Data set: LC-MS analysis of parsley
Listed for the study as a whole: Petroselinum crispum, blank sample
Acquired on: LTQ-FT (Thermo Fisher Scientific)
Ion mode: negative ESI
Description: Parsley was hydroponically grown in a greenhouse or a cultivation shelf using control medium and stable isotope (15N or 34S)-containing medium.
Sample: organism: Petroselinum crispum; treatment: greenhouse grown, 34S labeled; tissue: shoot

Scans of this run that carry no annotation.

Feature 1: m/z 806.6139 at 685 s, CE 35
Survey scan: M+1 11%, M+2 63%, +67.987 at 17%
554.549:12 635.253:42 636.354:26 638.788:60 707.860:24 708.516:15 719.608:11 720.318:101 722.368:999 738.886:12 740.302:45 760.132:51 770.612:52

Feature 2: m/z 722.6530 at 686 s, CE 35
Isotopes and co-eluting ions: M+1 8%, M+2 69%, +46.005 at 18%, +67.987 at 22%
554.519:111 592.576:160 636.534:28 637.796:51 638.532:438 655.788:11 676.472:999

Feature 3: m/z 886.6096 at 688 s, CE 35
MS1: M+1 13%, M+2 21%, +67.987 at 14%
466.465:108 548.322:58 550.418:165 630.376:34 632.301:90 634.315:294 715.845:38 718.426:435 756.598:198 766.666:47 799.699:30 802.484:999 826.754:35 840.375:238

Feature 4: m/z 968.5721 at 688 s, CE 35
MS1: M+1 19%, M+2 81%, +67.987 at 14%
716.143:141 884.185:999

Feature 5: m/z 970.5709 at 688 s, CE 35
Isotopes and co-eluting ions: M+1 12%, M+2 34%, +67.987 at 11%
717.793:999 799.845:581 924.216:446

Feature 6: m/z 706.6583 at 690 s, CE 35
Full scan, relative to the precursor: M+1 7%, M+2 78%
286.867:34 369.811:39 370.429:143 371.096:27 453.746:58 485.413:14 537.750:64 538.453:880 548.398:11 574.896:10 576.857:12 621.714:159 622.470:999 660.306:119

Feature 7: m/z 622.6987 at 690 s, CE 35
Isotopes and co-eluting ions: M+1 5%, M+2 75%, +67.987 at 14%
286.804:41 454.469:501 536.650:24 537.861:152 538.489:999 576.446:36

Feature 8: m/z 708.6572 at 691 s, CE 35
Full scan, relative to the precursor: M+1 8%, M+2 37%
288.884:31 372.456:79 373.175:12 454.709:95 456.438:327 538.283:264 540.502:847 622.086:66 622.768:44 623.729:95 624.403:999 642.101:25 662.788:11 688.162:29

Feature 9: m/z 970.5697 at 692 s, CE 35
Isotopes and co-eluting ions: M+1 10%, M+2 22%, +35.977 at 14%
717.749:999

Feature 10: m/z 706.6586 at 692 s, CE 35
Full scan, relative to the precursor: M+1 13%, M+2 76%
286.887:61 454.521:302 464.570:22 537.750:135 538.442:999 548.431:17 621.748:124 622.422:866 632.646:22 660.620:56

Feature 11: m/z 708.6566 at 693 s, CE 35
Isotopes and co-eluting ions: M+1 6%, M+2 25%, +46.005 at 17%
454.388:103 455.045:10 455.859:88 456.673:273 464.462:26 538.053:80 538.664:138 540.346:983 542.741:19 594.870:26 622.341:51 623.475:80 624.384:999 642.526:13

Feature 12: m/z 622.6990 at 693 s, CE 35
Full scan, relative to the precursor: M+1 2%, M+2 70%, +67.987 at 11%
286.858:33 453.973:91 538.331:999 576.666:15

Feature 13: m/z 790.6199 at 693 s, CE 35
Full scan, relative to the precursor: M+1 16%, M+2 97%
380.421:29 454.457:86 464.862:15 492.786:17 538.223:954 539.037:27 548.670:22 597.035:19 620.423:78 622.196:838 644.314:13 706.138:999 706.875:26

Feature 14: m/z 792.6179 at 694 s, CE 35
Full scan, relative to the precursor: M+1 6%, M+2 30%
380.019:88 455.296:22 456.487:393 538.409:48 540.514:302 550.088:27 599.432:78 620.702:24 622.250:155 624.472:769 642.519:34 648.813:20 706.847:27 708.247:999 739.538:28 772.978:22

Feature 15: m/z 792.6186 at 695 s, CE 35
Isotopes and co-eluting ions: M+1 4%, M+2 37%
370.693:79 372.722:264 454.525:28 455.979:74 495.029:15 538.297:87 538.924:35 540.156:381 540.790:263 622.075:211 623.730:323 624.514:736 662.321:25 706.267:180 708.058:999 709.002:94 746.258:51

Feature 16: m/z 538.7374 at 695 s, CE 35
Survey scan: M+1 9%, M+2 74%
286.766:61 370.088:50 370.718:349 371.320:15 452.927:11 454.440:999 455.207:13

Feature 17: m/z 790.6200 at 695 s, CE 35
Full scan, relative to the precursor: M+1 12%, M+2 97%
454.729:150 518.575:121 529.463:40 538.521:579 574.484:22 620.567:90 622.402:999 632.666:25 643.191:60 646.908:25 686.057:47 705.245:178 706.435:848 746.741:162

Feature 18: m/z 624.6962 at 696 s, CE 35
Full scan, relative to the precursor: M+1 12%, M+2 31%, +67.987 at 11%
286.729:29 370.739:77 383.213:33 407.300:20 454.698:63 456.013:47 494.732:20 538.435:110 540.373:999 578.592:53

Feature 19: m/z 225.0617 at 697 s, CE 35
179.047:999

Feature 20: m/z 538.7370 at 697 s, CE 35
243.855:91 286.819:240 292.229:33 312.026:230 320.987:75 326.030:122 362.308:30 370.162:178 370.848:519 378.737:78 380.095:30 388.306:37 395.077:135 431.732:39 449.795:146 452.871:65 454.171:999 454.864:904 464.364:43 492.369:35 492.979:134

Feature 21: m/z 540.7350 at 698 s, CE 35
179.049:39 213.817:28 313.078:31 314.917:36 318.900:32 321.181:53 323.033:29 327.931:22 353.288:29 368.080:48 372.830:631 382.302:45 397.115:73 454.281:53 455.256:77 456.183:632 456.805:999 466.848:173 493.822:29 494.652:95 503.238:40 523.103:38

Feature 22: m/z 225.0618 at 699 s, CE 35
179.071:999 187.239:23

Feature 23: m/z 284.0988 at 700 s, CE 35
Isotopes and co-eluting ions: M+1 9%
104.062:387 131.919:138 182.103:999 194.055:54 200.223:156 212.072:58 223.195:46 224.104:95 245.777:53 248.105:83 256.098:228 266.063:68 269.202:202

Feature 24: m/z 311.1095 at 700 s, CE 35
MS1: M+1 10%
131.162:302 179.167:277 182.909:819 183.926:955 193.081:277 226.855:278 239.174:999 265.033:277 270.972:438 281.128:227 284.352:684 293.109:302

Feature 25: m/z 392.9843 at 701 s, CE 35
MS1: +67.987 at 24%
184.174:332 222.914:628 243.158:237 243.912:920 245.118:863 319.054:626 319.909:789 320.847:239 347.302:340 356.773:456 375.156:999

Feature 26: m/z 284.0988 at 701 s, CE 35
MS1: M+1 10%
103.974:339 132.032:236 154.057:41 182.063:999 187.029:76 196.903:47 206.137:38 240.182:75 245.851:174 247.885:95 255.940:31 265.892:191 269.296:219

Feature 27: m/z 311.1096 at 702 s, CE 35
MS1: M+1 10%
111.028:253 131.042:670 131.963:288 151.043:194 177.983:120 211.130:214 237.018:988 239.236:440 240.295:209 250.780:223 268.289:999 269.199:607 295.124:694

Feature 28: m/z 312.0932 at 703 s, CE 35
131.019:272 183.022:105 207.018:177 227.781:322 236.144:523 238.213:270 252.123:75 293.690:999

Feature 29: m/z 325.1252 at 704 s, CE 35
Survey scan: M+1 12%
112.999:62 117.158:28 131.047:79 132.111:33 193.041:999 247.059:45 250.024:24 250.819:25 265.127:547 282.214:16 307.028:41 307.982:16 310.041:10

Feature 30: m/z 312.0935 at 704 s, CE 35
146.055:374 208.157:400 228.107:370 236.153:400 238.054:999 240.076:308 258.305:490 266.328:623 284.124:472

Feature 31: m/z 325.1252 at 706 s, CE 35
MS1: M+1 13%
112.916:66 131.078:32 133.087:12 183.049:16 193.076:999 247.070:47 265.110:594 283.029:11 289.070:16 295.242:16 297.189:20 306.997:12 307.963:21

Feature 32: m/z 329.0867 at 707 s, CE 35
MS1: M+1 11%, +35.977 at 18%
127.027:80 128.064:16 144.975:999 311.046:20

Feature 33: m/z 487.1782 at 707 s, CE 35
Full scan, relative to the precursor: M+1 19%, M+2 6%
145.071:927 229.167:41 329.162:64 340.384:254 341.120:999 403.232:160 441.208:19 444.323:71 469.196:116

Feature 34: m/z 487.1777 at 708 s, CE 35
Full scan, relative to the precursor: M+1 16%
145.068:941 341.129:999

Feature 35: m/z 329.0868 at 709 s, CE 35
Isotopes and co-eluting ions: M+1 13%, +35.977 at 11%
109.050:12 126.988:81 144.994:999 311.078:13

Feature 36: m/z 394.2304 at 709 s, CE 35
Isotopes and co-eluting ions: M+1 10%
126.852:63 128.108:64 145.082:999 223.374:47 319.626:43

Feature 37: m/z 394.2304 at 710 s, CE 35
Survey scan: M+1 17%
127.082:81 145.024:999 210.020:21 320.067:15

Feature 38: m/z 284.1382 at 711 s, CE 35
127.031:15 145.132:999 146.038:23 155.044:54 182.197:171 183.212:18 185.967:53 205.911:11 240.175:170 240.971:42 245.877:19 256.279:36 268.223:26 269.094:153

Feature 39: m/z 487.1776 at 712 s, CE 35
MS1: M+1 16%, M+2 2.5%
145.077:999 146.024:309 179.027:31 341.126:278 342.150:899

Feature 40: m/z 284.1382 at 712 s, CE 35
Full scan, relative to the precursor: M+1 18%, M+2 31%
126.967:18 145.076:999 155.157:45 182.206:132 184.215:32 203.167:29 205.059:24 222.277:30 238.943:43 265.217:142 269.143:167

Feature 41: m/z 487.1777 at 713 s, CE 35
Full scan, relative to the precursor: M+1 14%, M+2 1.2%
145.073:372 146.060:363 341.148:711 342.188:999 470.196:38

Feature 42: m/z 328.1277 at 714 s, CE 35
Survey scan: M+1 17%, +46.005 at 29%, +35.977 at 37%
127.122:117 145.078:999 310.284:29

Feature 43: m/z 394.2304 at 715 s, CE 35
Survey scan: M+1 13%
131.024:91 145.090:999 146.007:640 177.033:56 306.215:177 320.768:276 339.246:160 341.384:83 377.398:110

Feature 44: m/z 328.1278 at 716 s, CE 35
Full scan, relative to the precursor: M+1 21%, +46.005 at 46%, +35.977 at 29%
127.127:108 145.085:999 155.043:17 214.114:12 310.304:19 311.096:12

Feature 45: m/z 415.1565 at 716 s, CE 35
127.048:281 269.039:999

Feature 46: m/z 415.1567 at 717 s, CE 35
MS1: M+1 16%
209.133:434 268.712:999 341.320:926 343.222:840

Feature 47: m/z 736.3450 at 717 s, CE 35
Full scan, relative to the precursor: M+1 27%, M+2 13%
480.258:999

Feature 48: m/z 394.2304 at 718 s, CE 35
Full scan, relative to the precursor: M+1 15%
145.154:999 145.961:718 184.012:593 377.107:739

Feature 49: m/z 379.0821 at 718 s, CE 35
179.108:11 341.083:999 342.205:49 343.129:123

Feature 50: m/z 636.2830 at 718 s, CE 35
456.689:999

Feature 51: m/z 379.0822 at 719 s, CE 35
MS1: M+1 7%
178.995:10 341.227:999 342.290:44 343.185:160

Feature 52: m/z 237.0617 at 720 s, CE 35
85.100:22 86.960:999 110.966:25 128.984:415 164.976:20 172.991:14 219.129:124

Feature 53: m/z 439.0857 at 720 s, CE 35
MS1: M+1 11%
161.222:268 355.290:743 421.244:413 421.963:999

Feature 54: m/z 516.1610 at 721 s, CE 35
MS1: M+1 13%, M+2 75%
258.971:347 370.051:165 377.042:999 444.032:442

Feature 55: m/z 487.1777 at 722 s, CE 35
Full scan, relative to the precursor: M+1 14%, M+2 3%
145.101:967 146.161:999 179.169:361 293.246:102 340.139:139 341.147:489 342.036:637 470.077:388

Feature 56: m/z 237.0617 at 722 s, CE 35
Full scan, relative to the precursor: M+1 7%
87.000:999 129.030:317 192.089:10 219.088:217 219.950:12 221.270:47 222.231:14

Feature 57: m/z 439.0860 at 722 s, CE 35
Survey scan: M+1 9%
178.917:231 307.088:478 313.147:608 340.949:999 421.975:266

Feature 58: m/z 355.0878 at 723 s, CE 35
131.024:16 132.060:24 175.007:38 193.076:287 235.127:31 265.120:134 295.042:14 337.179:999

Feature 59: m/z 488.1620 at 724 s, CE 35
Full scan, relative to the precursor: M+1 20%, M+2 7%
145.095:316 146.048:999 237.147:31 238.196:70 341.096:154 342.249:325

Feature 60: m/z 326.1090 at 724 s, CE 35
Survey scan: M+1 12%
113.003:46 127.929:47 146.098:734 174.924:67 183.016:200 187.143:79 193.044:648 194.036:999 241.049:39 247.959:125 250.120:668 251.042:790 255.151:27 265.029:330 266.231:804 307.972:255
